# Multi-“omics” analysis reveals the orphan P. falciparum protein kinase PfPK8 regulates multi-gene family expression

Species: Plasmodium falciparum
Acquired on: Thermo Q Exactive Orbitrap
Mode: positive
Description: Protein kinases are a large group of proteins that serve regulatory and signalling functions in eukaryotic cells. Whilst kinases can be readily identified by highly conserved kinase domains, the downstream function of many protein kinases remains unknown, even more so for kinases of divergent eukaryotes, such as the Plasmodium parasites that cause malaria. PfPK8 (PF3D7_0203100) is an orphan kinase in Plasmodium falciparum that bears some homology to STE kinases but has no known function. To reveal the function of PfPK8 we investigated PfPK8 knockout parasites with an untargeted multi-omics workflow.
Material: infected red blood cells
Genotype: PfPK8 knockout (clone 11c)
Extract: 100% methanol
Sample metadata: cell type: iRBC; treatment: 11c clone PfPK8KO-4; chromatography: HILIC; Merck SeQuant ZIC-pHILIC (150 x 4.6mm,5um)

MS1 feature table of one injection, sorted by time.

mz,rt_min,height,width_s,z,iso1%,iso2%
85.189,28.37,5.3e5,27,-,-,-
272.233,28.37,5.3e5,8,-,-,-
214.144,28.37,2.7e5,10,-,-,-
453.599,28.37,2.7e5,12,-,-,-
210.149,28.37,2.6e5,35,-,-,-
678.502,28.37,2.5e5,7,-,-,-
461.857,28.39,1.1e6,6,-,-,-
451.328,28.39,1.0e6,38,-,-,-
301.248,28.39,6.9e5,5,-,-,-
439.327,28.39,6.1e5,15,-,-,-
183.078,28.39,6.1e5,5,-,-,-
311.233,28.39,5.9e5,15,-,-,-
357.282,28.39,5.6e5,13,-,-,-
539.416,28.39,3.0e5,4,-,-,-
355.245,28.39,2.4e5,6,-,-,-
122.096,28.39,2.3e5,6,-,-,-
318.191,28.39,2.3e5,18,-,-,-
208.169,28.40,8.3e5,9,-,-,-
328.260,28.40,7.1e5,8,-,-,-
213.178,28.40,6.9e5,6,-,-,-
526.874,28.40,6.7e5,7,-,-,-
437.313,28.40,6.6e5,6,-,-,-
472.323,28.40,6.1e5,14,-,-,-
130.122,28.40,3.0e5,16,-,-,-
453.091,28.40,2.7e5,20,-,-,-
627.432,28.42,8.9e5,18,-,-,-
334.762,28.42,8.2e5,7,-,-,-
258.181,28.42,7.8e5,12,-,-,-
677.496,28.42,7.7e5,26,-,-,-
100.112,28.42,6.1e5,22,-,-,-
680.010,28.42,5.2e5,23,-,-,-
354.239,28.42,2.7e5,8,-,-,-
247.165,28.43,1.3e6,37,-,-,-
362.789,28.43,1.3e6,6,-,-,-
498.402,28.43,1.2e6,26,-,-,-
85.064,28.43,1.0e6,38,-,-,-
221.175,28.43,8.9e5,8,-,-,-
473.334,28.43,8.0e5,16,-,-,-
233.915,28.43,7.3e5,43,-,-,-
461.342,28.43,7.2e5,6,-,-,-
703.500,28.43,6.9e5,12,-,-,-
711.503,28.43,6.7e5,16,-,-,-
718.472,28.43,5.7e5,17,-,-,-
225.160,28.43,5.7e5,7,-,-,-
446.323,28.43,3.4e5,9,-,-,-
113.585,28.43,1.6e5,19,-,-,-
456.351,28.45,1.3e6,16,-,-,-
272.197,28.45,9.7e5,24,-,-,-
452.334,28.45,7.2e5,15,-,-,-
235.173,28.45,7.1e5,14,-,-,-
598.437,28.45,6.8e5,15,-,-,-
566.928,28.45,6.6e5,4,-,-,-
169.876,28.45,5.7e5,18,-,-,-
484.351,28.45,3.0e5,23,-,-,-
314.722,28.45,2.8e5,11,-,-,-
230.139,28.45,2.1e5,7,-,-,-
343.306,28.47,9.1e5,13,-,-,-
383.297,28.47,6.5e5,11,-,-,-
324.228,28.47,5.9e5,9,-,-,-
491.300,28.47,5.6e5,8,-,-,-
362.241,28.47,5.3e5,5,-,-,-
169.086,28.47,2.2e5,8,-,-,-
306.244,28.47,2.0e5,7,-,-,-
413.301,28.48,5.3e5,7,-,-,-
207.159,28.48,2.5e5,21,-,-,-
214.090,28.50,1.2e6,21,-,-,-
566.428,28.50,1.1e6,21,-,-,-
352.255,28.51,6.6e5,6,-,-,-
173.173,28.51,6.0e5,9,-,-,-
97.684,28.51,3.0e5,36,-,-,-
199.153,28.51,2.4e5,8,-,-,-
464.334,28.53,1.3e6,13,2,48,-
457.339,28.53,1.0e6,20,-,-,-
695.507,28.53,9.6e5,19,-,-,-
227.151,28.53,4.8e5,4,-,-,-
298.212,28.53,2.9e5,7,-,-,-
410.327,28.55,8.2e5,8,-,-,-
411.298,28.55,5.3e5,11,-,-,-
693.491,28.55,5.2e5,12,-,-,-
354.239,28.55,3.6e5,18,-,-,-
747.574,28.55,3.0e5,21,-,-,-
678.502,28.55,2.8e5,8,-,-,-
340.096,28.56,6.4e5,8,-,-,-
228.232,28.56,5.9e5,10,-,-,-
314.244,28.56,3.0e5,11,-,-,-
454.413,28.58,7.7e5,5,-,-,-
483.315,28.58,4.8e5,18,-,-,-
628.437,28.58,4.1e5,21,-,-,-
333.251,28.58,3.9e5,18,-,-,-
194.118,28.58,2.3e5,19,-,-,-
342.259,28.59,7.6e5,8,-,-,-
667.513,28.59,6.5e5,7,-,-,-
130.966,28.59,4.5e5,5,-,-,-
355.762,28.59,4.2e5,11,-,-,-
343.306,28.61,1.1e6,18,-,-,-
334.762,28.61,7.1e5,5,-,-,-
359.739,28.61,5.4e5,3,-,-,-
539.417,28.61,3.4e5,8,-,-,-
362.241,28.61,3.2e5,4,-,-,-
214.217,28.61,2.3e5,7,-,-,-
247.179,28.61,2.0e5,22,-,-,-
213.178,28.62,5.9e5,7,-,-,-
187.144,28.62,4.7e5,7,-,-,-
207.159,28.62,1.6e5,7,-,-,-
340.726,28.64,8.9e5,17,-,-,-
226.144,28.64,6.7e5,5,-,-,-
679.413,28.64,5.9e5,4,-,-,-
201.160,28.64,2.4e5,11,-,-,-
328.260,28.67,1.6e5,14,-,-,-
383.297,28.68,4.3e5,8,-,-,-
340.416,28.68,3.2e5,8,-,-,-
186.149,28.70,2.5e5,17,-,-,-
476.327,28.70,1.9e5,10,-,-,-
214.144,28.70,1.7e5,17,-,-,-
235.913,28.72,7.1e5,29,-,-,-
461.341,28.72,6.5e5,4,-,-,-
332.258,28.72,5.1e5,11,-,-,-
225.160,28.72,3.7e5,8,-,-,-
276.714,28.72,2.2e5,9,-,-,-
311.234,28.72,1.8e5,8,-,-,-
271.191,28.72,1.5e5,11,-,-,-
314.249,28.72,1.5e5,6,-,-,-
354.284,28.72,1.2e5,8,-,-,-
122.096,28.73,8.9e5,25,-,-,-
221.176,28.73,8.6e5,4,-,-,-
143.118,28.73,5.5e5,12,-,-,-
186.185,28.73,4.5e5,16,-,-,-
472.323,28.73,2.1e5,10,-,-,-
317.242,28.73,2.1e5,8,-,-,-
355.247,28.73,1.9e5,6,-,-,-
241.155,28.73,1.7e5,13,-,-,-
318.192,28.73,1.6e5,5,-,-,-
747.572,28.75,3.1e5,8,-,-,-
760.585,28.78,2.5e5,43,-,-,-
270.212,28.79,3.0e5,9,-,-,-
227.129,28.79,2.7e5,29,-,-,-
245.150,28.79,1.3e5,10,-,-,-
227.677,28.81,8.6e5,13,-,-,-
302.566,28.81,3.7e5,7,-,-,-
259.165,28.81,3.6e5,53,-,-,-
178.123,28.81,3.2e5,16,-,-,-
260.233,28.81,2.6e5,9,-,-,-
235.674,28.81,1.5e5,9,-,-,-
340.317,28.83,1.2e6,10,-,-,-
340.717,28.83,1.2e6,9,-,-,-
453.396,28.83,1.0e6,12,-,-,-
227.151,28.83,3.3e5,8,-,-,-
132.965,28.83,2.6e5,10,-,-,-
362.240,28.83,2.6e5,7,-,-,-
250.051,28.83,2.1e5,6,-,-,-
340.693,28.83,1.8e5,4,-,-,-
336.201,28.83,1.4e5,7,-,-,-
133.072,28.84,3.1e5,36,-,-,-
483.317,28.84,2.0e5,8,-,-,-
816.703,28.84,1.9e5,6,-,-,-
146.100,28.86,1.9e5,6,-,-,-
166.086,28.86,1.6e5,13,-,-,-
229.144,28.92,2.4e5,21,-,-,-
103.955,28.92,1.6e5,53,-,-,-
413.288,28.92,1.2e5,22,-,-,-
245.201,28.94,1.5e5,17,-,-,-
461.341,28.94,1.1e5,7,-,-,-
136.076,28.97,1.8e5,13,-,-,-
152.071,28.97,1.7e5,7,-,-,-
150.091,28.99,1.8e5,20,-,-,-
213.127,28.99,1.6e5,14,-,-,-
237.911,28.99,1.2e5,18,-,-,-
146.081,29.00,1.4e5,55,-,-,-
165.066,29.02,3.8e5,19,-,-,-
218.154,29.02,3.5e5,16,-,-,-
231.124,29.07,1.1e6,22,1,13,-
258.134,29.09,1.3e5,30,-,-,-
175.123,29.09,1.1e5,17,-,-,-
122.060,29.12,5.3e5,17,1,8,-
133.086,29.14,1.1e5,75,-,-,-
195.113,29.25,1.3e5,20,-,-,-
235.119,29.27,2.2e5,22,-,-,-
121.072,29.27,1.7e5,49,-,-,-
100.112,29.27,1.2e5,14,-,-,-
340.717,29.27,1.1e5,4,-,-,-
166.050,29.29,1.6e5,79,-,-,-
100.112,29.37,1.1e5,5,-,-,-
453.276,29.38,1.9e5,6,-,-,-
762.599,29.38,1.2e5,158,-,-,-
340.205,29.50,1.5e5,10,2,44,-
225.196,29.52,2.0e5,34,-,-,-
100.112,29.67,1.1e5,25,-,-,-
340.304,29.93,2.0e5,8,2,44,-
340.215,30.00,2.0e5,4,-,-,-
340.303,30.05,1.9e5,4,2,47,-
340.304,30.19,2.0e5,4,2,41,-
453.412,30.19,1.1e5,3,-,-,-
340.215,30.30,2.3e5,8,-,-,-
340.224,30.35,1.5e5,5,-,-,-
340.294,30.42,1.3e5,5,-,-,-
340.225,30.54,1.4e5,9,-,-,-
340.205,30.67,1.4e5,10,-,-,-
340.224,30.79,1.7e5,7,-,-,-
340.216,30.93,2.6e5,7,-,-,-
100.112,30.93,1.2e5,20,-,-,-
340.225,30.98,1.9e5,25,-,-,-
340.215,31.23,3.8e5,9,2,39,-
453.276,31.23,1.6e5,12,-,-,-
340.304,31.34,2.7e5,16,2,41,-
453.411,31.34,1.4e5,26,-,-,-
340.216,31.41,2.8e5,19,-,-,-
340.717,31.51,1.1e5,11,-,-,-
100.112,31.69,1.1e5,21,-,-,-
340.203,31.89,1.7e5,6,-,-,-
100.112,31.92,1.2e5,7,-,-,-
